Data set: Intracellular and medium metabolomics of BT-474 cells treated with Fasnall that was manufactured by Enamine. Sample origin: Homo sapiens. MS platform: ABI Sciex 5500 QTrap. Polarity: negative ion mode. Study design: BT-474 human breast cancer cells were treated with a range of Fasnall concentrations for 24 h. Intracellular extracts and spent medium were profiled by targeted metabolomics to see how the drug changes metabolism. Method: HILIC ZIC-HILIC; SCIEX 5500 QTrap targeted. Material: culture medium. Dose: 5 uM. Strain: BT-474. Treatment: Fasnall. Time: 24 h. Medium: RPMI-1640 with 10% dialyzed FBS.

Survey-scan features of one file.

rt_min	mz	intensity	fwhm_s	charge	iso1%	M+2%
0.37	93.035	8.0e2	7	-	-	-
0.89	253.217	2.5e3	10	-	-	-
1.00	269.249	2.3e3	9	-	-	-
1.34	93.035	3.6e3	11	-	-	-
1.37	253.217	1.5e4	30	-	-	-
1.47	227.202	6.5e3	14	-	-	-
1.61	255.230	1.3e5	27	-	-	-
1.74	93.035	2.4e6	5	-	-	-
1.74	195.045	1.4e6	6	-	-	-
1.74	269.249	1.2e4	6	-	-	-
1.74	78.960	3.1e2	14	-	-	-
2.44	195.045	1.1e5	11	-	-	-
2.46	93.035	1.8e5	11	-	-	-
2.65	88.052	2.0e5	8	-	-	-
3.01	93.035	2.0e3	6	-	-	-
3.28	88.052	5.1e4	16	-	-	-
3.28	78.960	2.3e2	11	-	-	-
3.30	71.014	1.4e6	13	-	-	-
3.30	87.009	9.7e5	13	-	-	-
3.30	73.030	1.6e5	15	-	-	-
3.40	78.960	2.3e2	11	-	-	-
3.81	147.045	1.1e6	12	-	-	-
3.88	44.998	7.1e5	120	-	-	-
3.98	87.009	1.6e3	9	-	-	-
4.05	78.960	3.1e2	4	-	-	-
4.17	78.960	4.9e2	5	-	-	-
4.36	78.960	4.3e2	6	-	-	-
4.46	78.960	5.6e2	4	-	-	-
4.47	78.960	3.1e2	3	-	-	-
4.69	408.011	6.7e2	5	-	-	-
4.80	78.960	7.4e2	5	-	-	-
4.82	78.960	9.2e2	5	-	-	-
4.89	408.011	4.0e2	8	-	-	-
5.08	88.040	1.3e4	67	-	-	-
5.11	78.960	4.3e2	5	-	-	-
5.25	78.960	8.9e2	11	-	-	-
5.27	78.960	6.9e2	5	-	-	-
5.30	78.960	8.9e2	11	-	-	-
5.39	78.960	5.9e2	8	-	-	-
5.57	78.960	8.9e2	6	-	-	-
5.76	78.960	5.1e2	5	-	-	-
5.99	99.009	2.4e3	19	-	-	-
6.04	78.960	5.9e2	6	-	-	-
6.07	79.957	2.6e3	7	-	-	-
6.17	120.012	3.4e4	12	-	-	-
6.19	78.960	6.9e2	7	-	-	-
6.26	99.009	2.3e3	7	-	-	-
6.31	78.960	7.2e2	5	-	-	-
6.34	88.040	4.2e5	8	-	-	-
6.38	128.035	2.4e6	9	-	-	-
6.38	78.960	1.1e3	5	-	-	-
6.40	102.056	7.8e6	10	-	-	-
6.46	79.957	8.2e5	8	-	-	-
6.50	78.960	6.1e2	6	-	-	-
6.55	99.009	2.1e3	6	-	-	-
6.60	115.004	1.1e6	6	-	-	-
6.61	88.040	3.6e6	6	-	-	-
6.67	88.040	4.5e6	10	-	-	-
6.72	115.004	4.2e5	4	-	-	-
6.72	87.009	4.6e3	14	-	-	-
6.74	71.014	4.6e4	4	-	-	-
6.74	74.007	2.2e3	4	-	-	-
6.81	71.014	3.6e4	4	-	-	-
6.90	99.009	7.2e3	10	-	-	-
6.92	73.033	5.9e4	9	-	-	-
6.99	71.014	4.2e4	4	-	-	-
7.08	79.957	1.0e3	8	-	-	-
7.25	120.012	3.8e6	11	-	-	-
7.25	74.007	1.2e6	10	-	-	-
7.28	115.004	2.3e4	4	-	-	-
7.47	115.004	3.5e5	11	-	-	-
7.47	71.014	1.3e5	12	-	-	-
7.66	78.960	7.7e2	10	-	-	-
8.26	173.009	3.7e3	52	-	-	-
8.29	111.009	3.8e4	51	-	-	-
8.37	71.014	5.8e4	31	-	-	-
8.75	173.009	5.3e3	46	-	-	-
8.77	111.009	6.0e4	30	-	-	-
12.89	131.083	4.5e6	18	-	-	-
12.89	156.078	3.1e5	18	-	-	-
